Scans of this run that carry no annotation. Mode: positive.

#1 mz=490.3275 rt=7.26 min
123.1167  9 / 129.0542  10 / 138.0905  11 / 142.0476  9 / 145.9991  15 / 159.1224  11 / 163.0732  11 / 176.9935  14 / 293.6832  11 / 367.3174  12 / 368.3095  18 / 401.1717  12 / 429.2675  17 / 437.1917  16 / 445.2676  12 / 446.2573  13 / 447.2840  100 / 448.2861  34 / 487.3574  55 / 488.2951  12 / 488.3617  25 / 488.4094  11

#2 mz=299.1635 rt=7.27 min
97.9736  64 / 104.1107  45 / 117.0702  35 / 124.1148  35 / 133.1034  100 / 137.0937  42 / 154.9965  38 / 159.9319  37 / 163.9743  38 / 167.0546  50 / 173.1309  44 / 189.0442  39 / 194.9067  37 / 211.0637  41 / 219.1167  49 / 222.8832  38 / 226.0110  39 / 227.0565  35 / 239.0910  40 / 275.1015  41 / 281.1123  42 / 282.2514  41

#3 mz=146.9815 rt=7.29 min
117.0778  46 / 118.0532  40 / 126.9691  43 / 131.9600  45 / 133.0754  100 / 133.9796  52 / 145.0787  46

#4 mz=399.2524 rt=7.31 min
93.0702  71 / 105.0735  71 / 122.1074  91 / 133.0689  84 / 136.9965  91 / 149.9615  78 / 152.1214  76 / 165.0183  81 / 190.1706  75 / 197.0158  71 / 203.1161  73 / 215.0320  67 / 216.0243  100 / 233.0729  67 / 261.1573  71 / 269.8026  79 / 283.1683  70 / 286.0694  84 / 306.9653  76 / 326.1921  87 / 343.1064  73 / 389.2706  95

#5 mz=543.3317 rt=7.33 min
151.0723  4 / 179.1157  3 / 181.0505  6 / 208.1875  3 / 231.0139  5 / 244.2359  3 / 273.1445  24 / 274.1458  4 / 275.1539  3 / 290.2041  4 / 291.2198  4 / 292.2340  5 / 293.1717  100 / 294.1774  12 / 295.1734  5 / 296.2193  4 / 297.2391  3 / 299.1636  3 / 309.1804  3 / 334.2313  3 / 487.3156  4 / 506.8012  3

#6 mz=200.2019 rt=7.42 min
96.9401  43 / 100.9948  41 / 106.0017  36 / 106.9917  60 / 114.0908  33 / 119.0174  46 / 120.9533  39 / 122.9468  40 / 129.0679  40 / 134.9489  54 / 138.9524  40 / 140.9587  100 / 146.9980  36 / 157.0804  37 / 157.9122  19 / 158.9719  39 / 166.0785  38 / 169.0723  44 / 171.0760  21 / 174.9739  53 / 176.9648  47

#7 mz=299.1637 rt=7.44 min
99.0403  51 / 106.0653  51 / 109.1008  100 / 110.0665  54 / 121.1023  45 / 136.9330  49 / 137.1287  49 / 143.0791  43 / 154.9377  51 / 159.1137  46 / 176.9358  57 / 184.1749  53 / 186.0651  55 / 189.9621  51 / 195.1153  56 / 221.0685  48 / 257.1460  51 / 263.2232  58 / 272.0894  43 / 282.2682  55 / 286.7364  53 / 291.1378  58

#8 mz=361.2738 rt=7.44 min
99.0463  40 / 115.0815  35 / 119.0870  100 / 123.0462  48 / 135.1122  35 / 179.1411  43 / 181.0524  42 / 185.0457  41 / 188.1177  33 / 188.9977  33 / 191.0664  36 / 203.0708  41 / 211.1450  53 / 218.1927  46 / 223.0348  44 / 246.2374  45 / 266.9920  40 / 273.1837  40 / 273.2331  36 / 313.2108  56 / 315.1584  47 / 359.2402  48

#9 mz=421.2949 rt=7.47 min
47.0279  41 / 121.1043  37 / 128.0658  44 / 132.1017  37 / 137.0587  36 / 140.0715  37 / 149.0221  35 / 201.0985  47 / 209.0846  42 / 225.0603  39 / 249.1156  35 / 254.1163  39 / 263.1680  35 / 268.0888  36 / 268.8780  39 / 309.1168  63 / 309.2023  100 / 337.1049  49 / 359.1757  41 / 397.1279  36 / 403.2840  76 / 419.2812  99

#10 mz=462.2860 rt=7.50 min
113.0630  45 / 136.9283  40 / 181.1227  66 / 190.0882  39 / 195.1012  54 / 202.1200  44 / 208.1313  78 / 220.1313  66 / 221.1453  39 / 235.0978  46 / 248.1188  100 / 289.2254  39 / 350.1588  87 / 350.1950  40 / 395.1434  45 / 398.1798  54 / 400.2437  63 / 402.2675  56 / 404.1953  40 / 446.3383  40 / 460.2661  72 / 462.2835  73

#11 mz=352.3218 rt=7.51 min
95.0856  51 / 107.0865  49 / 121.0760  56 / 121.1045  90 / 128.1403  53 / 137.0962  100 / 139.0700  57 / 142.1579  77 / 156.1788  54 / 158.0173  47 / 167.0367  47 / 179.1480  50 / 209.0820  51 / 216.9538  57 / 231.1354  53 / 239.0871  87 / 263.0876  64 / 266.0919  51 / 268.2944  48 / 291.1684  52 / 299.8999  52 / 311.1255  52

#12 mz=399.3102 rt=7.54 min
98.0032  8 / 107.0836  10 / 108.0897  10 / 113.0959  8 / 119.0848  9 / 121.1044  8 / 149.0927  8 / 155.1383  10 / 163.0759  8 / 181.0925  9 / 194.1600  8 / 213.0635  9 / 219.0254  8 / 219.1727  8 / 243.8694  11 / 249.1786  9 / 295.1861  9 / 341.1762  9 / 353.1662  8 / 363.2195  9 / 383.2078  9 / 399.3073  100

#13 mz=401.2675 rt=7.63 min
109.0851  11 / 129.0722  11 / 142.9932  12 / 149.1289  14 / 165.1306  13 / 179.1024  13 / 215.0115  12 / 215.1221  13 / 231.0956  12 / 279.0867  11 / 287.3091  15 / 291.2290  12 / 299.1174  14 / 302.2546  15 / 311.3075  13 / 317.1889  13 / 341.1731  12 / 345.1402  13 / 347.1880  11 / 365.1332  11 / 369.3363  13 / 399.3083  100

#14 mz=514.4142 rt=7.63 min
144.0662  25 / 156.0144  17 / 174.0878  18 / 239.1245  20 / 254.1257  19 / 258.2862  22 / 259.1378  19 / 271.1376  19 / 286.2004  50 / 335.1926  19 / 342.1112  19 / 342.2629  100 / 342.3063  18 / 343.2700  23 / 344.2903  22 / 351.1749  19 / 398.3267  67 / 399.3296  18 / 511.3862  24 / 511.5656  19 / 512.5526  22 / 514.4134  46

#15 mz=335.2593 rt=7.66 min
109.0684  43 / 119.0868  37 / 123.0818  46 / 123.1166  40 / 128.9886  43 / 133.1100  46 / 136.0794  43 / 145.1000  46 / 154.9646  45 / 161.1017  45 / 167.0029  37 / 168.0797  39 / 177.0255  41 / 179.1440  100 / 186.1353  39 / 210.1449  38 / 218.0276  52 / 223.0730  46 / 279.0667  42 / 285.1877  42 / 305.2168  44 / 333.1769  39

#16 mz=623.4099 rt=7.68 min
155.1408  36 / 163.1165  44 / 184.0737  48 / 259.1669  39 / 293.2027  52 / 323.1966  37 / 325.1702  65 / 330.1472  37 / 338.2131  37 / 342.1779  37 / 347.2552  40 / 375.3035  44 / 377.2279  74 / 428.2513  36 / 434.2526  37 / 485.1988  36 / 511.2519  56 / 561.2591  39 / 608.4236  36 / 619.3611  41 / 621.4148  61 / 623.4091  100

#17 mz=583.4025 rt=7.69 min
158.1173  29 / 159.0647  27 / 186.1274  33 / 187.1089  30 / 212.2015  29 / 227.0894  28 / 258.2878  32 / 279.1535  26 / 301.1211  26 / 302.2076  100 / 303.2558  29 / 307.2652  53 / 325.0930  27 / 337.2723  26 / 347.2404  26 / 527.3844  26 / 552.2799  36 / 561.7213  34 / 569.8354  28 / 580.3021  44 / 580.8600  32 / 580.8950  28

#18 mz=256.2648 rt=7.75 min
102.0962  31 / 105.0692  32 / 111.0457  29 / 116.1062  54 / 120.9532  26 / 122.0742  29 / 124.1180  35 / 130.1190  30 / 131.0013  34 / 131.0925  31 / 131.1244  32 / 151.1163  35 / 161.0512  30 / 167.0363  34 / 167.0646  41 / 176.9381  29 / 183.0796  27 / 207.0261  29 / 212.0186  33 / 221.8737  28 / 240.1320  31 / 256.2667  100

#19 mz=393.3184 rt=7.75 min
109.0996  9 / 113.0661  10 / 125.0965  8 / 127.0743  8 / 137.0596  10 / 150.0896  10 / 164.1047  8 / 179.0278  8 / 181.0868  9 / 192.1405  11 / 233.0695  9 / 262.1782  100 / 263.1419  8 / 263.1757  28 / 276.1939  14 / 285.1781  8 / 295.0797  8 / 303.1790  26 / 315.6630  9 / 321.1927  10 / 391.2375  22 / 391.3185  17

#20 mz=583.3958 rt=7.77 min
63.9072  16 / 128.9888  11 / 157.9272  12 / 167.0983  14 / 185.0920  11 / 186.1280  13 / 193.0855  14 / 201.1551  11 / 239.1834  11 / 302.2054  21 / 319.2487  11 / 326.2064  12 / 332.2662  11 / 335.1822  20 / 351.1866  11 / 380.6679  11 / 381.3438  11 / 409.0396  12 / 435.2694  13 / 526.2836  13 / 566.3110  13 / 583.3892  100

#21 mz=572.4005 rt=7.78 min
110.1083  23 / 157.1029  46 / 157.1565  22 / 209.1222  20 / 255.1710  23 / 261.1605  23 / 287.1071  22 / 294.8477  19 / 315.0556  21 / 317.1752  38 / 318.2182  24 / 325.1760  100 / 331.9869  21 / 378.1790  20 / 389.2588  26 / 421.2740  20 / 445.2647  20 / 472.9579  20 / 502.8444  24 / 507.3353  21 / 527.4393  22 / 570.3129  21

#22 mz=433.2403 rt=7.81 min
54.0368  41 / 109.0686  59 / 115.0366  47 / 156.9856  49 / 185.1186  52 / 193.0439  40 / 245.1266  52 / 272.0432  46 / 275.1773  43 / 277.1751  49 / 293.1140  43 / 319.2343  46 / 322.1284  41 / 345.2811  45 / 377.2388  49 / 385.2754  45 / 404.3113  53 / 417.2109  63 / 431.2380  79 / 431.2637  46 / 431.2983  100 / 431.3431  55

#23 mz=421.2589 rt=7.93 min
127.0073  27 / 132.0469  29 / 153.0559  72 / 155.0714  29 / 171.1385  43 / 191.0691  29 / 198.0872  26 / 207.0923  39 / 256.2244  29 / 292.1506  27 / 295.1523  26 / 309.1289  100 / 310.1327  26 / 320.2238  28 / 338.2390  29 / 358.7650  29 / 380.4194  27 / 400.2358  29 / 402.3050  26 / 419.2714  56 / 419.3119  90 / 421.2577  86

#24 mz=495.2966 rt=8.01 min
121.0694  30 / 143.0411  25 / 155.1062  30 / 165.0561  30 / 167.0632  41 / 183.0690  25 / 185.0808  45 / 191.1490  31 / 207.0952  26 / 223.1359  26 / 228.1014  39 / 297.1043  26 / 298.2099  27 / 323.1439  28 / 324.1514  25 / 368.6909  25 / 435.1990  25 / 435.2571  45 / 436.3083  38 / 437.2151  25 / 493.2938  42 / 495.2898  100

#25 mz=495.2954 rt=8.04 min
109.1039  49 / 150.0505  70 / 167.0725  49 / 173.0235  52 / 179.9746  48 / 183.0675  66 / 184.0749  48 / 191.1819  51 / 218.1572  55 / 243.1084  65 / 245.2232  49 / 294.8818  53 / 325.2760  54 / 343.2058  56 / 386.2058  54 / 389.2195  60 / 400.1720  54 / 426.2724  54 / 435.2704  63 / 453.3160  49 / 493.2921  87 / 495.2996  100

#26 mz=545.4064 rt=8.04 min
119.0863  59 / 150.0565  37 / 161.0918  40 / 163.1165  46 / 165.0861  40 / 207.1295  41 / 248.1962  37 / 267.1198  67 / 269.0370  79 / 286.7194  46 / 287.2285  42 / 292.1845  42 / 304.2686  49 / 305.1233  43 / 324.2358  39 / 361.2610  37 / 398.2195  40 / 431.2467  37 / 486.3436  42 / 543.3759  60 / 543.4230  70 / 545.4057  100

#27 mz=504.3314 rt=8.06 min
135.0862  16 / 179.0736  25 / 197.0804  26 / 221.1156  15 / 236.1267  32 / 254.1391  25 / 271.1289  15 / 275.1212  21 / 331.1705  21 / 332.1785  21 / 390.1898  31 / 392.2074  31 / 393.2033  18 / 444.3023  31 / 445.3195  26 / 447.2579  15 / 447.2832  18 / 501.3086  22 / 501.3810  100 / 502.3219  17 / 502.3826  32 / 504.3288  61

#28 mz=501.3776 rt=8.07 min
109.1018  10 / 127.0072  12 / 171.1124  13 / 182.0874  12 / 205.0893  12 / 215.1010  11 / 236.1264  22 / 249.1910  11 / 254.1346  13 / 317.2025  11 / 328.2224  19 / 348.2014  15 / 349.1929  11 / 375.3393  12 / 390.1932  27 / 392.2122  12 / 393.2071  11 / 443.3201  11 / 444.3109  21 / 445.2978  20 / 447.2175  11 / 501.3759  100

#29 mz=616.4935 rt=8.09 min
107.0884  13 / 143.8585  13 / 145.1025  19 / 161.1374  13 / 169.1601  15 / 201.1295  13 / 205.0949  14 / 253.0989  16 / 265.1866  13 / 279.0802  13 / 290.1806  13 / 291.1850  13 / 301.1439  19 / 303.2209  24 / 305.2051  22 / 333.2752  18 / 335.2190  100 / 336.2240  51 / 343.1960  30 / 369.2295  15 / 473.2692  18 / 561.3483  14

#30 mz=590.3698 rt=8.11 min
150.1270  25 / 165.0922  29 / 187.0705  29 / 193.0824  26 / 195.1010  26 / 197.0757  26 / 232.1362  27 / 258.1487  29 / 275.1572  41 / 277.1011  53 / 279.1906  49 / 283.1209  26 / 305.8882  27 / 347.1842  27 / 416.2231  28 / 528.3118  34 / 531.3578  27 / 531.4135  33 / 587.4767  27 / 588.3484  26 / 588.8282  38 / 590.3638  100

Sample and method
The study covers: Acropora, Porites
Acquired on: maXis
Material: coral or algae tissue disc
Transect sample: C
Extract: 70% methanol
Method: maXis qTOF positive mode
Setting: Malden island
Project: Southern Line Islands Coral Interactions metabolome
